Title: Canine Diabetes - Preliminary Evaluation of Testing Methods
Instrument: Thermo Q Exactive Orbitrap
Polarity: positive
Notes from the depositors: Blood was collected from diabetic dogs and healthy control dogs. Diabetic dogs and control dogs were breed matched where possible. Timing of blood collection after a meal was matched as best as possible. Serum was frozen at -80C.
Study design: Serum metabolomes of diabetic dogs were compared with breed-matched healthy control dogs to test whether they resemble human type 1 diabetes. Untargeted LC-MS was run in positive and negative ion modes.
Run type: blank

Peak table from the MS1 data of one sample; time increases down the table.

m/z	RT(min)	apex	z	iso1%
201.1117	11.29	9.5e4	-	-
89.0080	11.29	2.3e5	-	-
230.2013	11.30	1.4e5	-	-
193.1583	11.30	1.7e5	-	-
211.1687	11.31	2.8e5	-	-
174.6012	11.31	5.1e5	-	-
268.1875	11.31	4.8e5	-	-
273.2528	11.31	2.6e5	-	-
266.1508	11.31	2.0e5	-	-
79.0177	11.31	1.4e5	-	-
91.0084	11.31	8.1e4	-	-
91.5044	11.31	4.2e5	-	-
175.1476	11.31	8.4e4	-	-
259.2372	11.31	6.7e4	-	-
195.1142	11.32	1.1e5	-	-
95.0438	11.32	2.8e5	-	-
175.1030	11.32	9.8e4	-	-
183.6065	11.32	7.7e4	-	-
83.5168	11.33	1.8e5	-	-
89.0081	11.33	2.5e5	-	-
91.5044	11.34	3.9e5	-	-
82.0220	11.35	4.8e5	-	-
182.5875	11.35	6.7e4	-	-
82.0221	11.36	5.6e5	-	-
70.0124	11.36	4.9e5	-	-
225.1953	11.36	2.9e5	1	15
89.0080	11.36	2.4e5	-	-
83.5168	11.36	1.6e5	-	-
120.0252	11.36	7.4e4	-	-
100.0139	11.36	7.1e4	-	-
70.0124	11.37	4.6e5	-	-
353.2291	11.38	6.8e4	-	-
101.9253	11.38	7.4e4	-	-
226.1267	11.38	6.8e4	-	-
70.0124	11.38	5.1e5	-	-
163.0929	11.38	1.6e5	-	-
331.2469	11.39	2.3e5	1	16
205.6136	11.39	8.8e4	-	-
92.5031	11.39	8.0e4	-	-
181.1219	11.40	1.3e5	-	-
73.5316	11.40	1.3e5	-	-
295.2258	11.40	6.7e4	-	-
82.0221	11.41	4.7e5	-	-
376.2008	11.41	2.9e5	1	26
79.0177	11.42	1.3e5	-	-
166.0861	11.42	2.4e5	-	-
674.5038	11.43	1.4e5	1	36
317.1948	11.43	1.1e5	-	-
110.9905	11.44	7.0e4	-	-
301.0743	11.44	6.3e5	1	18
89.0081	11.44	2.6e5	-	-
91.0084	11.44	9.3e4	-	-
102.1415	11.44	7.6e4	-	-
91.5044	11.44	4.8e5	-	-
342.1007	11.44	1.4e5	-	-
83.5168	11.45	1.9e5	-	-
220.5630	11.45	8.4e4	-	-
110.9887	11.46	7.6e4	-	-
429.2813	11.46	1.5e5	-	-
407.2994	11.47	9.4e4	-	-
424.3259	11.47	2.7e5	1	29
172.1691	11.48	1.6e5	-	-
110.9902	11.48	7.9e4	-	-
83.5168	11.48	1.5e5	-	-
82.0221	11.49	4.6e5	-	-
123.0450	11.50	1.4e5	-	-
245.1740	11.50	1.3e5	-	-
183.0906	11.50	9.2e4	-	-
255.1563	11.51	7.9e4	-	-
82.0221	11.51	4.6e5	-	-
83.5168	11.51	1.7e5	-	-
251.1267	11.51	9.8e4	-	-
343.2944	11.51	7.3e4	-	-
195.1374	11.52	1.1e5	-	-
151.0750	11.52	4.3e5	1	9
95.0438	11.53	3.0e5	-	-
73.5316	11.53	1.8e5	-	-
102.0646	11.53	8.2e4	-	-
94.5456	11.54	2.6e5	-	-
82.0221	11.54	4.5e5	-	-
102.0608	11.54	2.7e5	-	-
83.5168	11.54	1.8e5	-	-
92.5031	11.54	7.3e4	-	-
103.5317	11.54	1.2e5	-	-
262.1768	11.55	1.2e5	-	-
169.1582	11.55	4.0e5	-	-
155.5046	11.55	7.0e4	-	-
83.5166	11.56	1.6e5	-	-
272.2209	11.56	8.5e4	-	-
240.1949	11.56	7.8e4	-	-
102.0078	11.56	2.3e5	-	-
175.0750	11.57	7.0e4	-	-
82.5371	11.58	2.4e5	-	-
92.5223	11.59	2.1e5	-	-
73.5316	11.59	1.2e5	-	-
92.5030	11.59	8.3e4	-	-
102.0058	11.59	2.5e5	-	-
83.5168	11.59	1.7e5	-	-
70.0124	11.60	4.2e5	-	-
306.2627	11.60	1.0e5	-	-
137.1321	11.60	1.5e5	-	-
89.0080	11.60	2.9e5	-	-
83.5167	11.61	1.6e5	-	-
82.0221	11.61	4.7e5	-	-
221.1162	11.61	8.8e4	-	-
259.0932	11.62	7.1e4	-	-
110.9907	11.62	7.7e4	-	-
348.2732	11.63	2.2e5	1	22
211.1321	11.64	8.9e4	-	-
141.0712	11.64	8.1e4	-	-
214.6001	11.64	1.5e5	2	29
387.1663	11.64	7.8e4	-	-
213.5999	11.65	2.0e5	2	27
226.1269	11.65	5.2e5	2	24
102.0071	11.65	2.6e5	-	-
197.6251	11.65	1.1e5	-	-
185.0995	11.65	1.0e5	-	-
255.1582	11.66	1.5e5	-	-
73.5316	11.66	1.3e5	-	-
111.0512	11.66	1.0e5	-	-
369.1932	11.66	8.0e4	-	-
225.1478	11.66	2.2e5	-	-
90.0085	11.68	9.4e4	-	-
91.5044	11.68	5.5e5	-	-
70.0124	11.68	4.0e5	-	-
89.0081	11.68	2.8e5	-	-
102.1409	11.69	6.7e4	-	-
88.5089	11.69	1.0e5	-	-
101.9256	11.69	8.1e4	-	-
99.0138	11.70	1.8e5	-	-
73.5316	11.70	1.1e5	-	-
89.0081	11.72	3.1e5	-	-
247.1298	11.73	9.3e4	-	-
82.0221	11.74	4.8e5	-	-
70.0124	11.74	3.8e5	-	-
73.5316	11.76	1.4e5	-	-
92.5031	11.76	9.7e4	-	-
89.0081	11.76	3.0e5	-	-
102.0647	11.76	1.1e5	-	-
82.0221	11.77	4.7e5	-	-
70.0124	11.77	3.6e5	-	-
213.1479	11.77	2.1e5	-	-
102.0068	11.79	2.7e5	-	-
110.9892	11.79	1.1e5	-	-
837.2558	11.79	1.2e5	1	43
70.0124	11.80	3.8e5	-	-
83.5168	11.80	1.6e5	-	-
172.1691	11.80	9.1e4	-	-
299.1843	11.81	9.0e4	-	-
82.0220	11.81	4.5e5	-	-
327.2155	11.81	8.2e4	-	-
110.9879	11.82	8.9e4	-	-
89.0081	11.83	2.8e5	-	-
82.0221	11.83	4.2e5	-	-
102.0646	11.84	9.0e4	-	-
82.0191	11.85	9.3e4	-	-
209.1531	11.86	2.4e5	1	16
70.0124	11.87	3.8e5	-	-
102.0649	11.87	7.9e4	-	-
110.9884	11.87	9.8e4	-	-
73.5316	11.88	1.3e5	-	-
90.0084	11.88	9.2e4	-	-
186.1846	11.88	6.6e4	-	-
333.2622	11.88	6.8e4	-	-
188.0613	11.88	2.7e5	2	20
214.0890	11.89	3.6e5	-	-
82.0221	11.89	3.9e5	-	-
83.5168	11.89	1.5e5	-	-
111.0509	11.89	1.1e5	-	-
89.0081	11.89	3.0e5	-	-
95.0438	11.89	2.9e5	-	-
92.5031	11.89	1.1e5	-	-
132.5414	11.89	7.4e4	-	-
482.3677	11.90	4.3e5	1	27
309.1684	11.90	8.3e4	-	-
82.0220	11.90	4.2e5	-	-
465.3411	11.91	1.3e5	-	-
264.1926	11.91	1.1e5	-	-
89.0081	11.92	3.3e5	-	-
83.5168	11.92	1.9e5	-	-
487.3231	11.92	1.2e5	1	29
242.2105	11.92	1.1e5	-	-
82.0221	11.93	4.9e5	-	-
367.3308	11.93	1.6e5	1	22
265.1785	11.93	7.2e4	-	-
89.0081	11.93	3.0e5	-	-
111.0507	11.93	1.2e5	-	-
389.3127	11.93	8.0e4	-	-
110.9903	11.94	1.1e5	-	-
73.5316	11.95	1.2e5	-	-
92.5030	11.95	1.1e5	-	-
174.6012	11.96	1.0e5	-	-
89.0081	11.96	3.1e5	-	-
169.1582	11.96	2.6e5	1	14
82.0221	11.97	4.2e5	-	-
102.0609	11.97	2.5e5	-	-
73.5316	11.98	1.3e5	-	-
82.0221	11.99	3.9e5	-	-
90.0085	11.99	1.0e5	-	-
70.0124	12.00	3.7e5	-	-
